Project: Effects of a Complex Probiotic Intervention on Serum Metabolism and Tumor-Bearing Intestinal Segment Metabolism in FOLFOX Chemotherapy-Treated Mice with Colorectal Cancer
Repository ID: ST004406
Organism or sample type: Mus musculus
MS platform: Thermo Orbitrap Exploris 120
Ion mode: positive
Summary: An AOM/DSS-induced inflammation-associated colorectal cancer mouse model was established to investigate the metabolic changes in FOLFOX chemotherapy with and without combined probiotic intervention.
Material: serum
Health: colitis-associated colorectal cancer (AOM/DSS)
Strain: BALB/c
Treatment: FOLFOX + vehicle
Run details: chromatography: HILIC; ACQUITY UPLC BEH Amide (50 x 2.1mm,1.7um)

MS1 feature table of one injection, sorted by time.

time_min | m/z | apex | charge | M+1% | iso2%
1.82 | 116.191 | 7.8e5 | - | - | -
1.82 | 1053.684 | 6.9e5 | - | - | -
1.82 | 630.446 | 6.6e5 | - | - | -
1.82 | 622.338 | 6.6e5 | - | - | -
1.82 | 122.071 | 6.0e5 | - | - | -
1.82 | 426.356 | 2.8e5 | - | - | -
1.83 | 829.679 | 3.0e6 | - | - | -
1.83 | 831.694 | 2.4e6 | 1 | 61 | -
1.83 | 1049.658 | 2.3e6 | 1 | 56 | 31
1.83 | 115.967 | 1.4e6 | - | - | -
1.83 | 1103.795 | 1.3e6 | 1 | 54 | -
1.83 | 504.345 | 1.1e6 | - | - | -
1.83 | 1032.703 | 9.1e5 | - | - | -
1.83 | 803.663 | 7.0e5 | - | - | -
1.83 | 130.061 | 6.5e5 | - | - | -
1.83 | 116.079 | 6.5e5 | - | - | -
1.83 | 130.085 | 4.2e5 | - | - | -
1.83 | 98.975 | 4.2e5 | - | - | -
1.83 | 817.678 | 3.9e5 | - | - | -
1.83 | 114.091 | 3.4e5 | - | - | -
1.85 | 1029.687 | 2.1e6 | 1 | 67 | -
1.85 | 502.327 | 1.7e6 | - | - | -
1.85 | 749.445 | 1.2e6 | - | - | -
1.85 | 600.400 | 1.1e6 | - | - | -
1.85 | 199.001 | 1.0e6 | - | - | -
1.85 | 532.337 | 8.9e5 | - | - | -
1.85 | 999.679 | 8.8e5 | - | - | -
1.85 | 1198.906 | 8.2e5 | - | - | -
1.85 | 1099.764 | 5.9e5 | - | - | -
1.85 | 592.434 | 4.4e5 | - | - | -
1.86 | 112.853 | 2.3e6 | - | - | -
1.86 | 228.098 | 1.8e6 | - | - | -
1.86 | 508.340 | 1.8e6 | - | - | -
1.86 | 1045.627 | 1.7e6 | 1 | 66 | -
1.86 | 1037.655 | 1.7e6 | 1 | 74 | -
1.86 | 961.660 | 1.1e6 | - | - | -
1.86 | 548.275 | 6.8e5 | - | - | -
1.86 | 1076.769 | 6.7e5 | - | - | -
1.86 | 130.086 | 5.9e5 | - | - | -
1.86 | 604.431 | 5.0e5 | - | - | -
1.86 | 122.081 | 4.2e5 | - | - | -
1.87 | 997.625 | 2.5e6 | 1 | 60 | -
1.87 | 478.327 | 2.4e6 | - | - | -
1.87 | 1013.655 | 2.3e6 | - | - | -
1.87 | 110.298 | 1.8e6 | - | - | -
1.87 | 594.485 | 1.5e6 | - | - | -
1.87 | 464.312 | 1.5e6 | - | - | -
1.87 | 596.372 | 1.3e6 | - | - | -
1.87 | 112.964 | 1.3e6 | - | - | -
1.87 | 158.012 | 1.1e6 | - | - | -
1.87 | 184.077 | 1.1e6 | - | - | -
1.87 | 598.387 | 1.0e6 | - | - | -
1.87 | 566.416 | 1.0e6 | - | - | -
1.87 | 594.309 | 8.8e5 | - | - | -
1.87 | 124.086 | 8.8e5 | - | - | -
1.87 | 1057.718 | 7.5e5 | - | - | -
1.87 | 90.091 | 5.0e5 | - | - | -
1.87 | 110.409 | 4.4e5 | - | - | -
1.87 | 385.275 | 4.0e5 | - | - | -
1.88 | 118.298 | 2.6e6 | - | - | -
1.88 | 181.028 | 1.7e6 | - | - | -
1.88 | 830.682 | 1.6e6 | - | - | -
1.88 | 619.479 | 1.4e6 | - | - | -
1.88 | 1077.689 | 1.3e6 | - | - | -
1.88 | 592.471 | 1.1e6 | - | - | -
1.88 | 382.259 | 8.2e5 | - | - | -
1.88 | 165.051 | 8.1e5 | - | - | -
1.88 | 200.996 | 6.9e5 | - | - | -
1.88 | 199.999 | 4.1e5 | - | - | -
1.88 | 158.972 | 4.1e5 | - | - | -
1.88 | 124.337 | 3.8e5 | - | - | -
1.89 | 274.183 | 2.2e6 | - | - | -
1.89 | 1061.658 | 1.4e6 | - | - | -
1.89 | 86.096 | 1.0e6 | - | - | -
1.89 | 115.520 | 8.3e5 | - | - | -
1.90 | 717.553 | 2.9e6 | 1 | 39 | -
1.90 | 113.301 | 2.9e6 | - | - | -
1.90 | 1075.765 | 1.8e6 | - | - | -
1.90 | 480.308 | 1.6e6 | - | - | -
1.90 | 1081.719 | 1.3e6 | - | - | -
1.90 | 142.086 | 9.2e5 | - | - | -
1.91 | 121.412 | 3.1e6 | - | - | -
1.91 | 1073.748 | 3.0e6 | 1 | 44 | -
1.91 | 118.634 | 2.7e6 | - | - | -
1.91 | 118.746 | 1.8e6 | - | - | -
1.91 | 1059.732 | 1.4e6 | - | - | -
1.92 | 721.582 | 2.6e6 | - | - | -
1.92 | 116.639 | 2.4e6 | - | - | -
1.92 | 131.094 | 2.2e6 | - | - | -
1.92 | 131.218 | 1.6e6 | - | - | -
1.92 | 316.248 | 1.1e6 | - | - | -
1.92 | 131.345 | 9.5e5 | - | - | -
1.92 | 470.386 | 6.3e5 | - | - | -
1.93 | 116.303 | 2.2e6 | - | - | -
1.93 | 478.291 | 1.9e6 | - | - | -
1.93 | 909.546 | 1.6e6 | - | - | -
1.94 | 104.107 | 2.3e6 | - | - | -
1.94 | 538.425 | 1.9e6 | - | - | -
1.94 | 314.232 | 1.1e6 | - | - | -
1.96 | 859.531 | 3.1e6 | - | - | -
1.96 | 130.086 | 1.1e6 | - | - | -
1.97 | 444.367 | 2.9e6 | - | - | -
1.98 | 1045.626 | 2.9e6 | 1 | 53 | -
1.98 | 124.086 | 2.6e6 | - | - | -
1.98 | 1037.656 | 2.3e6 | - | - | -
1.98 | 124.083 | 9.6e5 | - | - | -
1.99 | 1002.657 | 3.0e6 | 2 | 63 | -
1.99 | 601.516 | 3.0e6 | - | - | -
1.99 | 124.210 | 1.8e6 | - | - | -
1.99 | 507.325 | 1.7e6 | - | - | -
1.99 | 861.550 | 1.7e6 | - | - | -
1.99 | 170.245 | 1.5e6 | - | - | -
1.99 | 247.921 | 9.6e5 | - | - | -
2.00 | 1029.628 | 2.9e6 | 1 | 70 | -
2.00 | 594.306 | 2.4e6 | - | - | -
2.00 | 762.979 | 2.1e6 | - | - | -
2.00 | 1001.654 | 1.6e6 | - | - | -
2.00 | 578.330 | 1.2e6 | - | - | -
2.00 | 1011.147 | 1.2e6 | - | - | -
2.01 | 504.307 | 3.0e6 | - | - | -
2.01 | 554.390 | 2.6e6 | - | - | -
2.01 | 506.324 | 1.0e6 | - | - | -
2.02 | 719.568 | 8.9e5 | - | - | -
2.03 | 506.360 | 2.9e6 | - | - | -
2.03 | 500.276 | 2.6e6 | 1 | 24 | -
2.03 | 971.608 | 1.1e6 | 1 | 44 | -
2.03 | 370.259 | 1.0e6 | - | - | -
2.03 | 574.316 | 9.8e5 | - | - | -
2.03 | 582.320 | 9.3e5 | - | - | -
2.03 | 732.611 | 6.6e5 | - | - | -
2.03 | 377.146 | 6.0e5 | - | - | -
2.03 | 701.558 | 5.5e5 | - | - | -
2.03 | 811.669 | 5.4e5 | 1 | 42 | -
2.03 | 885.547 | 4.6e5 | - | - | -
2.03 | 812.544 | 3.0e5 | - | - | -
2.03 | 100.511 | 2.3e5 | - | - | -
2.04 | 786.601 | 3.0e6 | 1 | 51 | 26
2.04 | 504.343 | 2.6e6 | - | - | -
2.04 | 562.326 | 2.5e6 | 1 | 28 | 9
2.04 | 806.569 | 2.2e6 | 1 | 50 | 23
2.04 | 480.344 | 2.1e6 | 1 | 24 | -
2.04 | 137.046 | 1.5e6 | - | - | -
2.04 | 782.569 | 1.3e6 | 1 | 49 | -
2.04 | 810.600 | 1.3e6 | 1 | 49 | 26
2.04 | 516.249 | 1.2e6 | - | - | -
2.04 | 436.282 | 1.1e6 | - | - | -
2.04 | 490.291 | 1.0e6 | - | - | -
2.04 | 540.367 | 9.6e5 | - | - | -
2.04 | 814.686 | 9.4e5 | - | - | -
2.04 | 508.411 | 8.4e5 | - | - | -
2.04 | 909.545 | 7.3e5 | - | - | -
2.04 | 313.273 | 6.6e5 | - | - | -
2.04 | 784.583 | 6.1e5 | - | - | -
2.04 | 538.385 | 5.8e5 | - | - | -
2.04 | 466.292 | 5.7e5 | - | - | -
2.04 | 342.336 | 5.4e5 | - | - | -
2.04 | 524.319 | 4.8e5 | - | - | -
2.04 | 921.590 | 3.7e5 | - | - | -
2.04 | 606.293 | 3.5e5 | - | - | -
2.04 | 561.337 | 3.4e5 | - | - | -
2.04 | 138.055 | 2.8e5 | - | - | -
2.04 | 370.368 | 1.9e5 | - | - | -
2.05 | 492.249 | 2.3e6 | 1 | 23 | -
2.05 | 760.583 | 1.9e6 | 1 | 46 | 11
2.05 | 174.103 | 1.4e6 | - | - | -
2.05 | 231.141 | 1.3e6 | - | - | -
2.05 | 86.096 | 1.2e6 | - | - | -
2.05 | 834.601 | 1.1e6 | 1 | 56 | -
2.05 | 466.328 | 5.4e5 | - | - | -
2.05 | 127.098 | 5.1e5 | - | - | -
2.05 | 170.117 | 5.0e5 | - | - | -
2.05 | 310.201 | 4.5e5 | - | - | -
2.05 | 498.257 | 4.3e5 | - | - | -
2.05 | 558.320 | 4.3e5 | - | - | -
2.05 | 307.044 | 3.5e5 | - | - | -
2.05 | 741.531 | 3.0e5 | - | - | -
2.05 | 590.321 | 3.0e5 | - | - | -
2.05 | 344.228 | 2.3e5 | - | - | -
2.05 | 526.431 | 2.2e5 | - | - | -
2.05 | 135.003 | 2.2e5 | - | - | -
2.05 | 188.128 | 2.2e5 | - | - | -
2.05 | 614.485 | 2.1e5 | - | - | -
2.05 | 72.081 | 2.1e5 | - | - | -
2.05 | 628.500 | 1.9e5 | - | - | -
2.05 | 92.037 | 1.7e5 | - | - | -
2.05 | 291.070 | 1.6e5 | - | - | -
2.05 | 191.082 | 1.3e5 | - | - | -
2.05 | 84.286 | 1.3e5 | - | - | -
2.06 | 925.519 | 9.1e5 | 1 | 50 | -
2.06 | 479.230 | 7.1e5 | 1 | 32 | -
2.06 | 279.159 | 4.9e5 | - | - | -
2.06 | 927.532 | 4.6e5 | 1 | 49 | -
2.06 | 186.222 | 4.0e5 | - | - | -
2.06 | 149.023 | 3.9e5 | - | - | -
2.06 | 452.277 | 3.8e5 | - | - | -
2.06 | 85.076 | 3.8e5 | - | - | -
2.06 | 725.556 | 2.7e5 | - | - | -
2.06 | 99.055 | 2.7e5 | - | - | -
2.06 | 140.118 | 2.6e5 | - | - | -
2.06 | 130.159 | 2.4e5 | - | - | -
